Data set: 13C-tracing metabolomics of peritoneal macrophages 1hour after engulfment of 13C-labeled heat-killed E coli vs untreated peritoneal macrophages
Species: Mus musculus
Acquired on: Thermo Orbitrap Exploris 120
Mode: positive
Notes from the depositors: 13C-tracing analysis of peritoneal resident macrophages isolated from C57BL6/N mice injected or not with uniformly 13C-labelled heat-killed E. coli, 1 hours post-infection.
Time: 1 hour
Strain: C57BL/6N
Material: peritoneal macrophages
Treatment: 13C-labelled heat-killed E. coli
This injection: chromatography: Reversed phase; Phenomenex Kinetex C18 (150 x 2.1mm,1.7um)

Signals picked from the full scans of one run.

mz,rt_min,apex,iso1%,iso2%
168.051,0.57,6.9e4,-,-
68.576,0.57,6.1e4,-,-
116.071,0.57,1.1e6,-,-
115.087,0.57,4.8e5,-,-
136.146,0.57,3.9e5,-,-
152.130,0.57,3.8e5,-,-
136.106,0.57,2.7e5,-,-
298.097,0.57,2.6e5,-,-
121.088,0.57,2.6e5,-,-
231.065,0.57,2.6e5,-,-
246.156,0.57,2.1e5,-,-
257.125,0.57,1.7e5,-,-
137.111,0.57,1.5e5,-,-
150.123,0.57,1.4e5,-,-
129.582,0.57,1.1e5,-,-
152.947,0.57,4.8e5,-,-
162.097,0.57,4.3e5,-,-
131.129,0.57,3.2e5,-,-
245.186,0.57,2.5e5,-,-
161.128,0.57,2.4e5,-,-
298.187,0.57,1.0e5,-,-
190.182,0.57,8.9e4,-,-
169.095,0.58,1.3e6,-,-
177.061,0.58,1.2e6,-,-
272.944,0.58,1.1e6,-,-
327.052,0.58,9.4e5,11,-
356.910,0.58,7.2e5,-,-
424.897,0.58,7.1e5,-,-
340.932,0.58,6.1e5,-,-
204.957,0.58,6.0e5,-,-
408.919,0.58,5.8e5,-,-
259.064,0.58,5.8e5,-,-
492.884,0.58,5.2e5,-,-
155.079,0.58,4.9e5,-,-
304.895,0.58,4.6e5,-,-
476.907,0.58,4.6e5,-,-
560.872,0.58,4.1e5,-,-
245.048,0.58,4.1e5,-,-
628.859,0.58,4.0e5,-,-
197.097,0.58,3.5e5,-,-
612.882,0.58,3.2e5,-,-
696.847,0.58,3.1e5,-,-
182.078,0.58,2.8e5,-,-
764.834,0.58,2.5e5,-,-
372.882,0.58,2.5e5,-,-
318.053,0.58,1.7e5,-,-
832.821,0.58,1.6e5,-,-
274.942,0.58,1.5e5,-,-
236.907,0.58,1.4e5,-,-
160.096,0.58,1.2e5,-,-
454.028,0.58,1.0e5,-,-
237.199,0.58,1.0e5,-,-
469.047,0.58,9.6e4,-,-
425.215,0.58,1.0e6,25,-
313.036,0.58,6.3e5,-,-
463.027,0.58,5.4e5,-,-
531.014,0.58,5.0e5,-,-
395.039,0.58,4.9e5,-,-
181.139,0.58,4.5e5,-,-
599.002,0.58,4.5e5,-,-
516.998,0.58,3.6e5,-,-
544.895,0.58,3.5e5,-,-
178.059,0.58,3.5e5,-,-
449.011,0.58,3.3e5,-,-
381.023,0.58,3.1e5,-,-
200.041,0.58,3.0e5,-,-
440.870,0.58,3.0e5,-,-
584.986,0.58,2.7e5,-,-
666.989,0.58,2.6e5,-,-
734.977,0.58,2.5e5,-,-
198.190,0.58,2.5e5,-,-
333.072,0.58,2.3e5,-,-
652.973,0.58,2.2e5,-,-
680.869,0.58,2.1e5,-,-
508.857,0.58,2.0e5,-,-
699.855,0.58,2.0e5,-,-
748.857,0.58,1.9e5,-,-
733.848,0.58,1.9e5,-,-
207.051,0.58,1.8e5,-,-
752.914,0.58,1.8e5,-,-
802.964,0.58,1.8e5,-,-
707.842,0.58,1.7e5,-,-
741.836,0.58,1.7e5,-,-
336.015,0.58,1.7e5,-,-
268.028,0.58,1.7e5,-,-
576.845,0.58,1.6e5,-,-
767.842,0.58,1.5e5,-,-
720.961,0.58,1.5e5,-,-
180.136,0.58,1.5e5,-,-
265.084,0.58,1.4e5,-,-
631.868,0.58,1.4e5,-,-
870.952,0.58,1.4e5,-,-
788.948,0.58,1.4e5,-,-
250.065,0.58,1.3e5,-,-
780.807,0.58,1.2e5,-,-
226.208,0.58,1.1e5,-,-
193.035,0.58,1.1e5,-,-
522.015,0.58,1.1e5,-,-
386.040,0.58,1.0e5,-,-
479.001,0.58,9.6e4,-,-
848.794,0.58,9.2e4,-,-
404.003,0.58,8.2e4,-,-
639.854,0.58,7.7e4,-,-
321.240,0.58,7.4e4,-,-
399.145,0.58,6.1e4,-,-
812.832,0.59,1.3e6,-,-
922.800,0.59,1.2e6,20,-
642.863,0.59,1.1e6,-,-
820.819,0.59,1.0e6,-,-
684.844,0.59,1.0e6,24,-
804.845,0.59,1.0e6,-,-
846.826,0.59,1.0e6,25,-
880.819,0.59,8.9e5,28,-
600.883,0.59,8.6e5,-,-
872.832,0.59,7.8e5,-,-
914.813,0.59,7.3e5,-,-
948.808,0.59,6.2e5,-,-
888.806,0.59,5.8e5,-,-
974.814,0.59,5.0e5,-,-
669.372,0.59,4.5e5,-,-
940.820,0.59,4.3e5,-,-
745.346,0.59,4.3e5,67,-
813.334,0.59,4.3e5,-,-
711.352,0.59,4.2e5,68,-
70.542,0.59,4.1e5,-,-
779.340,0.59,3.9e5,-,-
703.365,0.59,3.6e5,-,-
78.096,0.59,3.6e5,-,-
726.825,0.59,3.5e5,-,-
771.353,0.59,3.4e5,-,-
635.378,0.59,3.2e5,-,-
219.083,0.59,3.0e5,-,-
737.360,0.59,2.9e5,73,-
197.101,0.59,2.9e5,-,-
839.340,0.59,2.9e5,-,-
85.651,0.59,2.5e5,-,-
246.181,0.59,2.5e5,-,-
881.321,0.59,2.4e5,104,-
692.913,0.59,2.2e5,-,-
685.346,0.59,2.1e5,116,-
915.315,0.59,2.0e5,-,-
355.058,0.59,1.8e5,-,-
93.205,0.59,1.8e5,-,-
644.833,0.59,1.7e5,-,-
809.823,0.59,1.7e5,-,-
240.132,0.59,1.3e5,-,-
609.371,0.59,1.2e5,-,-
76.094,0.59,1.1e5,-,-
198.126,0.59,1.0e5,-,-
835.830,0.59,1.0e5,-,-
287.070,0.59,9.6e4,-,-
546.988,0.59,8.5e4,-,-
185.115,0.59,7.5e4,-,-
258.899,0.59,1.2e6,-,-
106.951,0.59,1.1e6,-,-
752.831,0.59,1.1e6,-,-
462.862,0.59,7.8e5,-,-
608.869,0.59,7.6e5,-,-
122.925,0.59,7.1e5,-,-
394.874,0.59,6.7e5,-,-
760.820,0.59,5.9e5,-,-
734.812,0.59,5.8e5,-,-
666.824,0.59,5.2e5,-,-
530.849,0.59,5.2e5,-,-
598.837,0.59,5.0e5,-,-
802.800,0.59,4.9e5,-,-
677.359,0.59,4.7e5,57,-
616.856,0.59,4.2e5,-,-
326.887,0.59,4.1e5,-,-
828.807,0.59,3.9e5,-,-
870.787,0.59,3.6e5,-,-
787.327,0.59,3.3e5,-,-
821.320,0.59,2.9e5,-,-
862.800,0.59,2.7e5,-,-
643.365,0.59,2.7e5,-,-
265.112,0.59,2.5e5,-,-
123.594,0.59,2.1e5,-,-
312.911,0.59,2.0e5,-,-
855.314,0.59,1.9e5,-,-
176.936,0.59,1.8e5,-,-
260.197,0.59,1.6e5,-,-
193.131,0.59,9.1e4,-,-
277.062,0.60,7.4e5,-,-
624.847,0.60,6.6e5,-,-
299.044,0.60,6.6e5,-,-
487.032,0.60,6.1e5,-,-
692.833,0.60,5.6e5,-,-
365.193,0.60,3.6e5,-,-
441.189,0.60,2.3e5,-,-
293.209,0.60,1.3e5,-,-
177.025,0.60,8.9e5,-,-
206.055,0.60,8.5e5,-,-
150.014,0.60,6.1e5,-,-
296.066,0.60,5.7e5,-,-
164.008,0.60,4.7e5,-,-
185.990,0.60,4.4e5,-,-
207.972,0.60,3.4e5,-,-
276.167,0.60,3.1e5,-,-
181.038,0.60,2.0e5,-,-
343.026,0.60,1.9e5,-,-
76.039,0.60,1.2e5,-,-
82.945,0.61,1.2e6,-,-
96.922,0.61,1.1e6,-,-
254.824,0.61,1.0e6,-,-
106.050,0.61,9.5e5,-,-
133.061,0.61,7.9e5,-,-
155.043,0.61,6.4e5,-,-
198.862,0.61,6.3e5,-,-
196.865,0.61,6.0e5,-,-
138.907,0.61,5.5e5,-,-
105.111,0.61,5.0e5,-,-
140.904,0.61,3.8e5,-,-
274.187,0.61,3.2e5,-,-
199.991,0.61,3.2e5,-,-
93.065,0.61,3.0e5,-,-
98.919,0.61,2.8e5,-,-
152.093,0.61,2.8e5,-,-
305.001,0.61,2.7e5,-,-
248.999,0.61,2.4e5,-,-
207.014,0.61,2.2e5,-,-
112.896,0.61,2.2e5,-,-
234.108,0.61,1.8e5,-,-
137.074,0.61,1.8e5,-,-
151.048,0.61,1.5e5,-,-
88.039,0.61,1.3e5,-,-
229.079,0.61,9.5e4,-,-
174.075,0.61,8.4e4,-,-
130.050,0.61,1.2e6,9,7
178.009,0.61,1.1e6,15,14
118.086,0.61,5.0e5,-,-
222.889,0.61,5.0e5,-,-
271.965,0.61,4.4e5,-,-
138.058,0.61,4.2e5,-,-
142.026,0.61,3.5e5,-,-
227.944,0.61,3.4e5,-,-
185.960,0.61,3.2e5,-,-
280.847,0.61,3.0e5,-,-
87.044,0.61,2.8e5,-,-
164.029,0.61,2.7e5,-,-
235.967,0.61,2.2e5,-,-
207.098,0.61,2.1e5,-,-
182.022,0.61,2.0e5,-,-
86.060,0.61,2.0e5,-,-
204.154,0.61,2.0e5,-,-
229.980,0.61,1.9e5,-,-
365.105,0.61,1.9e5,-,-
238.863,0.61,1.7e5,-,-
152.032,0.61,1.6e5,-,-
224.886,0.61,1.5e5,-,-
107.081,0.61,1.4e5,-,-
185.032,0.61,1.4e5,-,-
193.983,0.61,1.2e5,-,-
319.950,0.61,1.1e5,-,-
135.067,0.61,1.1e5,-,-
403.029,0.61,9.3e4,-,-
156.027,0.61,8.2e4,-,-
114.066,0.62,1.1e6,-,-
151.071,0.62,9.5e5,16,-
153.077,0.62,9.3e5,-,-
120.066,0.62,8.9e5,-,-
214.006,0.62,7.1e5,16,-
283.019,0.62,6.0e5,-,-
180.904,0.62,5.7e5,-,-
170.042,0.62,5.4e5,-,-
102.055,0.62,2.7e5,-,-
193.028,0.62,2.7e5,-,-
333.965,0.62,2.5e5,-,-
177.087,0.62,2.4e5,-,-
176.103,0.62,2.3e5,-,-
249.983,0.62,2.2e5,-,-
297.968,0.62,2.2e5,-,-
197.041,0.62,2.1e5,-,-
207.998,0.62,2.0e5,-,-
195.034,0.62,2.0e5,-,-
260.172,0.62,2.0e5,-,-
124.079,0.62,1.9e5,-,-
214.969,0.62,1.4e5,-,-
194.031,0.62,1.3e5,-,-
76.076,0.62,1.1e5,-,-
260.862,0.62,8.7e4,-,-
171.982,0.62,8.4e4,-,-
262.103,0.62,8.0e4,-,-
730.238,0.62,7.8e4,-,-
173.052,0.62,6.5e4,-,-
326.108,0.62,4.8e5,-,-
235.092,0.62,4.3e5,-,-
205.068,0.62,4.2e5,-,-
311.983,0.62,3.9e5,-,-
289.945,0.62,3.2e5,-,-
84.045,0.62,3.0e5,-,-
257.074,0.62,2.2e5,-,-
290.001,0.62,2.1e5,-,-
290.087,0.62,2.1e5,-,-
370.072,0.62,1.9e5,-,-
87.081,0.62,1.7e5,-,-
221.113,0.62,1.3e5,-,-
249.072,0.62,1.0e5,-,-
708.256,0.62,9.9e4,-,-
342.847,0.62,9.4e4,-,-
199.069,0.62,9.0e4,-,-
255.097,0.62,9.0e4,-,-
305.919,0.62,7.8e4,-,-
262.907,0.62,8.8e5,-,-
125.037,0.62,8.2e5,-,-
84.081,0.62,7.3e5,-,-
119.090,0.62,4.8e5,-,-
324.059,0.62,3.2e5,-,-
218.114,0.62,2.9e5,-,-
568.185,0.62,2.8e5,-,-
323.011,0.62,2.7e5,-,-
546.203,0.62,2.5e5,-,-
158.922,0.62,2.2e5,-,-
278.881,0.62,1.7e5,-,-
284.889,0.62,1.6e5,-,-
276.119,0.62,1.5e5,-,-
320.866,0.62,1.4e5,-,-
101.096,0.62,1.4e5,-,-
192.987,0.62,1.3e5,-,-
240.096,0.62,1.2e5,-,-
256.264,0.62,6.2e4,-,-
146.118,0.63,7.3e5,-,-
664.117,0.63,7.0e5,-,-
117.074,0.63,4.8e5,-,-
161.092,0.63,4.2e5,-,-
119.081,0.63,3.4e5,-,-
120.084,0.63,3.3e5,-,-
255.145,0.63,2.8e5,-,-
406.132,0.63,2.7e5,-,-
191.103,0.63,2.6e5,-,-
249.108,0.63,2.6e5,-,-
217.082,0.63,2.4e5,-,-
263.087,0.63,2.1e5,-,-
384.150,0.63,1.9e5,-,-
205.082,0.63,1.3e5,-,-
370.052,0.63,1.3e6,-,-
260.197,0.63,1.0e6,-,-
130.602,0.63,9.0e5,-,-
325.043,0.63,8.7e5,13,-
358.104,0.63,7.4e5,-,-
227.124,0.63,4.4e5,-,-
353.087,0.63,3.4e5,-,-
277.103,0.63,2.3e5,-,-
179.048,0.63,1.9e5,-,-
201.087,0.63,1.1e5,-,-
102.128,0.64,1.1e6,-,-
269.088,0.64,1.1e6,-,-
139.574,0.64,1.1e6,-,-
223.108,0.64,1.0e6,-,-
441.788,0.64,9.7e5,42,-
175.108,0.64,9.6e5,-,-
247.129,0.64,9.4e5,-,-
300.199,0.64,8.2e5,35,-
205.118,0.64,8.2e5,-,-
291.070,0.64,8.1e5,-,-
233.113,0.64,7.9e5,-,-
338.182,0.64,7.8e5,18,-
310.140,0.64,7.6e5,-,-
513.262,0.64,7.6e5,-,-
241.155,0.64,7.5e5,-,-
322.187,0.64,7.2e5,-,-
269.161,0.64,7.0e5,-,-
322.107,0.64,6.7e5,-,-
139.050,0.64,6.2e5,-,-
405.209,0.64,5.7e5,-,-
313.108,0.64,5.5e5,-,-
169.036,0.64,5.5e5,-,-
191.111,0.64,5.5e5,-,-
230.096,0.64,5.5e5,20,-
269.113,0.64,5.4e5,-,-
165.055,0.64,5.1e5,-,-
194.118,0.64,5.0e5,-,-
217.155,0.64,4.7e5,-,-
436.243,0.64,4.6e5,-,-
311.101,0.64,4.6e5,-,-
221.095,0.64,4.5e5,-,-
384.772,0.64,4.4e5,51,-
197.150,0.64,4.4e5,-,-
187.108,0.64,4.3e5,-,-
249.127,0.64,4.2e5,-,-
155.075,0.64,4.1e5,-,-
294.861,0.64,4.1e5,45,-
357.214,0.64,3.7e5,50,-
274.187,0.64,3.7e5,-,-
280.129,0.64,3.6e5,-,-
232.129,0.64,3.5e5,-,-
241.116,0.64,3.3e5,-,-
262.165,0.64,3.2e5,-,-
369.082,0.64,3.2e5,-,-
383.712,0.64,3.2e5,-,-
137.119,0.64,3.1e5,-,-
535.244,0.64,3.0e5,-,-
136.115,0.64,3.0e5,-,-
202.180,0.64,2.9e5,-,-
246.091,0.64,2.9e5,-,-
367.150,0.64,2.9e5,-,-
349.054,0.64,2.8e5,-,-
153.041,0.64,2.8e5,-,-
133.032,0.64,2.8e5,-,-
305.155,0.64,2.7e5,-,-
794.580,0.64,2.6e5,-,-
